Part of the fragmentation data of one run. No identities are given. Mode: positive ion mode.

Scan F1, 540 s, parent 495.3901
- top (over 60%): 98.983
- high (25 to 60%): 435.356
- mid (5 to 25%): 80.966 117.089 209.114 267.146 267.175 277.963 281.258 374.382 378.342 390.181 398.730 436.359 437.368 457.339 466.371 477.248 493.516
- low (up to 5%): 133.080 329.131 459.416

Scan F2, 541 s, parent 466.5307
- top (over 60%): 466.532
- mid (5 to 25%): 98.984 123.081 139.111 153.085 167.179 175.109 222.990 223.064 225.042 229.129 243.210 267.146 272.235 287.832 309.169 452.355 464.519
- low (up to 5%): 85.097 182.095 189.162 287.201

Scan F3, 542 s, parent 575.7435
- top (over 60%): 117.089
- high (25 to 60%): 175.136 215.142 233.172 291.215
- mid (5 to 25%): 87.043 99.077 101.097 116.114 200.134 210.870 244.163 255.226 259.163 273.189 277.887 282.272 302.204 378.271 407.298 573.368 573.488

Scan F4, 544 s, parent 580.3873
- top (over 60%): 580.392
- high (25 to 60%): 117.089 186.120 227.199
- mid (5 to 25%): 81.029 87.045 108.086 175.132 242.867 244.164 247.159 247.825 256.228 299.308 324.287 331.213 390.253 487.338 553.435 577.395 578.429 578.547

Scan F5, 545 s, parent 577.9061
- top (over 60%): 117.089
- high (25 to 60%): 175.129 215.145
- mid (5 to 25%): 81.029 99.079 115.073 186.121 227.197 233.179 244.169 246.842 255.158 270.708 273.183 300.230 310.110 487.327 505.876 575.378 575.411 576.372 577.912

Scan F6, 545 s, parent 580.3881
- top (over 60%): 580.387
- high (25 to 60%): 117.090 227.196
- mid (5 to 25%): 81.029 87.042 115.071 171.143 175.128 186.125 193.146 244.162 255.228 280.258 282.276 291.226 313.193 324.289 357.784 380.246 521.312 546.830 578.415

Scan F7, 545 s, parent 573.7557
- top (over 60%): 117.089 175.132
- high (25 to 60%): 186.126
- mid (5 to 25%): 81.030 115.074 137.099 157.116 177.134 199.172 233.173 244.166 253.859 255.227 264.147 271.126 291.212 292.216 312.292 417.250 429.278 463.318 572.016

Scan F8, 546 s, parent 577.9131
- top (over 60%): 117.088 175.129 186.123 227.198
- high (25 to 60%): 81.032 115.075 233.174 244.163 273.189 282.281
- mid (5 to 25%): 101.061 132.066 164.892 176.134 255.230 277.880 283.264 324.299 569.389 575.380 576.388 577.916

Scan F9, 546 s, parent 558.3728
- top (over 60%): 124.085
- high (25 to 60%): 87.044
- mid (5 to 25%): 89.057 125.063 126.062 145.104 203.098 203.129 207.143 255.227 265.263 280.260 356.075 377.207 399.226 457.181 458.275 477.295 515.315 555.427 556.362 556.422

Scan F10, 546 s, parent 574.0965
- top (over 60%): 117.090
- high (25 to 60%): 101.094 175.129
- mid (5 to 25%): 81.029 88.044 146.108 173.149 175.100 215.152 234.179 244.169 245.874 253.185 262.705 267.181 272.172 291.222 367.270 375.206 389.774 407.301 457.333

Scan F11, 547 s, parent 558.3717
- top (over 60%): 558.378
- high (25 to 60%): 87.043 124.084
- mid (5 to 25%): 117.090 125.130 137.101 198.108 228.200 229.147 249.245 255.232 279.233 283.161 287.681 335.828 339.200 357.273 364.234 447.278 503.326 515.317 556.371

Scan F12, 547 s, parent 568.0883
- top (over 60%): 282.278 310.310 565.569
- high (25 to 60%): 566.569
- mid (5 to 25%): 117.090 175.131 233.176 281.295 283.281 299.305 309.325 311.314 327.339 328.339
- low (up to 5%): 115.072 146.112 284.283 291.213 300.315 309.285 312.308 565.420

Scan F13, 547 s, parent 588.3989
- top (over 60%): 81.027 117.088 121.099 389.262 585.410
- high (25 to 60%): 87.045 99.078 101.097 137.127 141.046 160.111 191.052 199.192 208.927 243.116 244.166 311.302 409.285 414.319 419.116 423.357 502.387

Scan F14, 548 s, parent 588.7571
- top (over 60%): 175.133 186.118
- high (25 to 60%): 87.043 131.069 156.097 163.153 185.113 185.189 193.082 203.117 228.787 232.920 264.173 302.194 307.273 429.284 445.278 467.334 573.559 585.437 586.045 586.869

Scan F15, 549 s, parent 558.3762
- top (over 60%): 124.084 558.380
- high (25 to 60%): 87.041 125.088 207.097 319.129 357.294 515.320 556.398
- mid (5 to 25%): 95.083 98.983 101.092 109.101 137.108 159.138 279.231 387.225 416.362 533.283 538.524 538.562 555.437

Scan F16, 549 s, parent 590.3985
- top (over 60%): 587.550 588.551
- high (25 to 60%): 590.403
- mid (5 to 25%): 117.086 118.080 132.054 143.108 175.131 233.172 267.834 286.866 310.310 311.291 313.194 325.267 331.224 342.218 518.348 587.440
- low (up to 5%): 185.114 333.289 381.244

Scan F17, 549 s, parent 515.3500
- top (over 60%): 515.355
- mid (5 to 25%): 129.085 176.955 190.899 235.210 256.261 265.168 276.112 288.824 290.827 317.079 381.329 385.394 388.763 408.885 467.315 501.441 512.373 512.506 512.541 513.008 513.435

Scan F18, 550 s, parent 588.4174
- top (over 60%): 117.085 215.143
- high (25 to 60%): 87.042 115.072 132.136 175.135 186.125 197.119 242.159 244.167 267.179 288.928 302.203 333.230 351.775 378.286 438.788 505.335 544.991 584.329 586.066 586.411

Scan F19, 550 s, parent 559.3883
- top (over 60%): 559.381
- high (25 to 60%): 124.085
- mid (5 to 25%): 87.030 125.080 139.073 190.899 203.124 224.125 234.178 267.177 274.974 282.281 311.288 391.206 435.362 463.380 492.988 511.489 515.308 536.295 553.832 557.370

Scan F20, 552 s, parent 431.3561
- top (over 60%): 98.982
- mid (5 to 25%): 151.072 267.179 429.287
- low (up to 5%): 93.067 137.054 137.096 149.131 153.162 165.054 167.066 177.158 179.106 185.096 193.078 203.122 207.094 219.137 327.191 333.234 429.363 429.391

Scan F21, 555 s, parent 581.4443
- top (over 60%): 581.439
- mid (5 to 25%): 87.042 282.278 579.251
- low (up to 5%): 76.037 90.063 100.116 116.088 131.030 233.190 247.828 296.249 310.334 316.197 324.289 431.343 560.584 574.952 578.353 578.511 579.339 579.541

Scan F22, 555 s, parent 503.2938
- top (over 60%): 87.044 457.271 458.424
- high (25 to 60%): 155.142 165.091 245.146 254.098 286.809 328.814 386.111 412.268 415.225 428.089 437.399 460.073 463.437 467.312 501.324 501.367 501.416

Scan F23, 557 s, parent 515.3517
- top (over 60%): 515.355
- mid (5 to 25%): 87.041 97.086 177.112 199.957 205.111 208.892 227.199 228.209 233.156 264.176 275.100 283.264 290.823 311.303 389.238 471.330 484.849 488.929 512.496 513.347 513.509

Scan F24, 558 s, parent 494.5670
- top (over 60%): 98.982 494.563
- high (25 to 60%): 267.172 435.354
- mid (5 to 25%): 87.043 97.099 99.003 113.119 143.103 205.101 231.781 246.997 255.254 258.162 377.179 388.665 411.375 435.390 436.349 453.335 457.358 492.513

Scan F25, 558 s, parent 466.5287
- top (over 60%): 466.534
- mid (5 to 25%): 90.062 114.057 135.078 169.102 242.290 300.056 366.406
- low (up to 5%): 173.059 225.040 273.248 426.977

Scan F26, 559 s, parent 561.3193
- top (over 60%): 282.279 310.307
- high (25 to 60%): 124.085 559.387 561.320
- mid (5 to 25%): 85.042 187.022 281.295 283.279 299.309 308.303 309.326 309.935 311.315 313.061 327.334 485.509 519.410 558.370 559.505
- low (up to 5%): 255.210 537.161

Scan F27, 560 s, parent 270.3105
- top (over 60%): 270.314
- low (up to 5%): 123.075

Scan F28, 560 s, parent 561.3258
- top (over 60%): 282.276 310.310 559.377 561.325
- mid (5 to 25%): 88.049 124.084 130.059 167.991 171.129 175.139 228.211 240.267 281.294 283.287 299.309 309.325 311.312 327.322 399.229 522.226 540.532 559.512

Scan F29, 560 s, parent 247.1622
- top (over 60%): 124.085
- mid (5 to 25%): 125.088 148.085 247.165
- low (up to 5%): 80.946 180.060 180.130 189.052 231.124 231.157

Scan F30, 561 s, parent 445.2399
- top (over 60%): 445.238
- high (25 to 60%): 443.338
- mid (5 to 25%): 100.076 121.995 163.149 399.233 435.979 443.264
- low (up to 5%): 122.098 139.064 165.079 199.158 258.188 293.032 307.293 356.118 384.326 400.251 409.348

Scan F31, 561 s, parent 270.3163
- top (over 60%): 228.230 259.928
- high (25 to 60%): 91.051 97.097 153.123 226.124 227.133

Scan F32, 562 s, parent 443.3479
- top (over 60%): 399.239
- high (25 to 60%): 141.163 190.910 221.137 271.251 441.271
- mid (5 to 25%): 219.143 342.195 343.173 371.237 424.445

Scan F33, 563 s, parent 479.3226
- top (over 60%): 98.982
- high (25 to 60%): 479.321
- mid (5 to 25%): 116.997 124.938 267.166 285.267 312.157 354.802 381.344 410.422 459.343 463.426 476.405 477.340
- low (up to 5%): 208.084 218.893 222.145 249.135 311.122 327.204 437.374 477.286

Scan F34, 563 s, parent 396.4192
- top (over 60%): 396.416
- mid (5 to 25%): 77.033 90.971 107.081 109.095 172.165 199.068 227.129 335.114 338.256 357.112 380.328

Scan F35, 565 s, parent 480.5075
- top (over 60%): 480.511
- high (25 to 60%): 98.982
- mid (5 to 25%): 87.042 89.061 124.934 194.112 200.202 235.974 311.132 352.358 357.248 435.354 463.367 475.562
- low (up to 5%): 171.012

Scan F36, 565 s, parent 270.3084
- top (over 60%): 212.102 215.157 231.147 268.263

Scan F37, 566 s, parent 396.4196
- top (over 60%): 396.415
- mid (5 to 25%): 89.054 144.077 195.123 199.079 204.085 317.281 335.160 380.346 394.038 394.190 394.217 394.289
- low (up to 5%): 151.096 377.314 379.179

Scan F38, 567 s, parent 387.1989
- top (over 60%): 387.198
- high (25 to 60%): 385.255 385.347
- mid (5 to 25%): 97.063 109.064 149.039 153.129 249.222 331.171 341.201 342.176 384.280 385.298
- low (up to 5%): 98.100 105.064 121.094 149.125 202.163 283.156 303.304 342.056 384.333

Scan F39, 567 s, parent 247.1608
- top (over 60%): 124.084
- mid (5 to 25%): 125.086 148.086 165.113 206.137
- low (up to 5%): 150.063

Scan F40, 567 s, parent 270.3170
- top (over 60%): 86.107 123.119 245.993
- high (25 to 60%): 85.099 228.119 240.295 261.999

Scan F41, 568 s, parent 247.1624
- top (over 60%): 124.084
- mid (5 to 25%): 125.073 148.084 189.108 206.150
- low (up to 5%): 187.042 191.096

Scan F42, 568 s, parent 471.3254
- top (over 60%): 471.323
- mid (5 to 25%): 209.154 212.200 227.101 241.149 315.293 349.253 363.182 413.236 468.074 469.310
- low (up to 5%): 213.224 215.081 268.148 409.191 413.365 426.001 455.459 468.262

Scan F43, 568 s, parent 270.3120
- top (over 60%): 270.313
- mid (5 to 25%): 82.064 190.904
- low (up to 5%): 85.100 113.056 151.108 156.013 203.101

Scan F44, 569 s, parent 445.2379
- top (over 60%): 443.327 445.235
- mid (5 to 25%): 149.042 178.112 239.150 252.092 267.195 271.194 278.128 285.129 342.197 376.295 385.013 399.230 400.235 402.382 425.352 429.304

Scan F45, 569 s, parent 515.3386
- top (over 60%): 308.834 469.319 513.339
- high (25 to 60%): 87.041 109.100 119.081 168.916 190.906 195.122 197.112 275.105 283.261 284.306 328.210 427.266 451.982 455.432 467.325 474.138 483.310 497.320 512.507

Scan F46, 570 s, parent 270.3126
- top (over 60%): 270.316
- mid (5 to 25%): 85.100
- low (up to 5%): 113.131 127.149 228.878 231.096 267.164

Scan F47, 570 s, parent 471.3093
- top (over 60%): 243.058 269.298 323.299 328.315 337.750 383.378
- high (25 to 60%): 160.007 175.125 286.989 293.132 304.979 328.179 335.381 344.766 348.228 427.270 434.299 469.372

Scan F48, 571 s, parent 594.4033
- top (over 60%): 594.403
- high (25 to 60%): 592.431
- mid (5 to 25%): 108.086 117.089 175.130 201.099 227.196 236.158 254.719 309.323 310.308 339.257 384.736 433.292 479.349 486.336 538.372 538.721 587.063 591.365 591.919 592.370

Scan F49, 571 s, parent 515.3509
- top (over 60%): 515.358
- mid (5 to 25%): 249.981 261.255 282.825 284.293 349.299 495.501 512.472 513.482
- low (up to 5%): 87.043 130.086 160.074 185.946 201.161 228.225 319.311 411.257 420.216 459.350 466.975 469.314 494.493

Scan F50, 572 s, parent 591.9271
- top (over 60%): 227.199 588.557 589.371 591.926
- high (25 to 60%): 87.042 117.085 175.129 207.085 222.221 257.235 283.266 291.208 302.202 309.324 310.310 311.297 327.335 328.339 573.390 573.489 590.356 590.391

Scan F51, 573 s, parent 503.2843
- top (over 60%): 503.280
- high (25 to 60%): 501.342
- mid (5 to 25%): 159.114 159.138 221.129 226.112 233.176 255.225 261.133 333.836 444.963 446.387 448.095 457.278 463.863 500.351 500.470 501.259 501.310 501.381
- low (up to 5%): 454.394

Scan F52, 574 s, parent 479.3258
- top (over 60%): 98.982 479.326
- mid (5 to 25%): 87.045 116.104 124.936 128.105 130.118 137.128 140.896 150.930 164.148 227.198 228.229 237.134 242.289 256.265 267.174 307.167 311.142 405.228 435.270 435.376

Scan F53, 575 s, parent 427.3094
- top (over 60%): 165.086 317.377 382.064 424.499 425.327 425.467
- high (25 to 60%): 83.082 175.110 278.284 346.976 389.299 409.325

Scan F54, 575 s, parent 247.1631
- top (over 60%): 124.085
- mid (5 to 25%): 125.087 148.088 247.165
- low (up to 5%): 203.181 206.139

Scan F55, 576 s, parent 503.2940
- top (over 60%): 165.112 324.332 447.363 457.275 500.405 501.294 501.330 501.365
- high (25 to 60%): 165.088 181.081 184.889 199.066 243.061 268.291 277.056 277.180 400.012 400.235 436.936 460.326 500.273 500.362

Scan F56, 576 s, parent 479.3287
- top (over 60%): 98.982
- mid (5 to 25%): 91.053 116.083 228.231 229.235 267.135 267.163 278.092 284.298 310.308 311.140 312.135 329.143 367.188 414.650 435.360 436.363 465.377 477.322

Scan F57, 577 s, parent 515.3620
- top (over 60%): 515.355
- mid (5 to 25%): 347.241 382.076 467.407 511.404 513.508
- low (up to 5%): 195.055 196.860 215.160 228.235 256.265 285.264 328.206 399.749 407.025 427.268 429.277 469.305 512.476 512.510 512.828 513.696

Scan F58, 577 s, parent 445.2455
- top (over 60%): 445.240
- high (25 to 60%): 443.332
- mid (5 to 25%): 85.100 399.225 442.403 443.144 443.306
- low (up to 5%): 165.086 274.929 334.175 371.217 442.277 443.733

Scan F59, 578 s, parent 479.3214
- top (over 60%): 98.982 479.319
- mid (5 to 25%): 124.937 196.107 196.998 228.241 257.271 267.162 268.242 283.175 284.285 308.948 375.176 436.346 460.270 463.197 464.444 477.252
- low (up to 5%): 107.085 292.304 476.852 477.204

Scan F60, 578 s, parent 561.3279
- top (over 60%): 559.378 561.327
- high (25 to 60%): 559.518
- mid (5 to 25%): 98.980 124.085 126.063 175.132 227.195 255.230 256.271 283.280 309.205 310.311 367.410 369.314 457.280 515.191 515.319 527.411 545.543 557.301 557.941

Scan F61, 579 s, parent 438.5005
- top (over 60%): 98.982
- high (25 to 60%): 438.499
- mid (5 to 25%): 85.100 268.179
- low (up to 5%): 80.972 98.007 100.986 137.055 145.085 261.163 267.168 269.109 269.184 295.296 301.959 320.234 333.203 379.202 394.947 421.348 436.230 436.360

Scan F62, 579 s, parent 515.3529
- top (over 60%): 515.353
- mid (5 to 25%): 153.050 177.113 190.903 215.140 256.254 257.268 268.126 310.180 353.104 390.742 395.253 424.185 457.334 470.338 512.498 513.344 513.394 513.504
- low (up to 5%): 87.036 277.065 283.255

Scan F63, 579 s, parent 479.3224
- top (over 60%): 479.317
- high (25 to 60%): 98.983
- mid (5 to 25%): 116.031 116.992 117.086 228.231 267.171 311.131 351.956 376.244 435.341 435.369 436.984
- low (up to 5%): 256.255 311.037 382.327 412.988 436.359 477.307

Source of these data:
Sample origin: Homo sapiens
Acquired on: maXis impact HD
Method: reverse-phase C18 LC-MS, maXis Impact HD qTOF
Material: stool (fecal swab)
Extract: 90% ethanol-water
Data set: American Gut Phase 1 - Metabolomics
Repository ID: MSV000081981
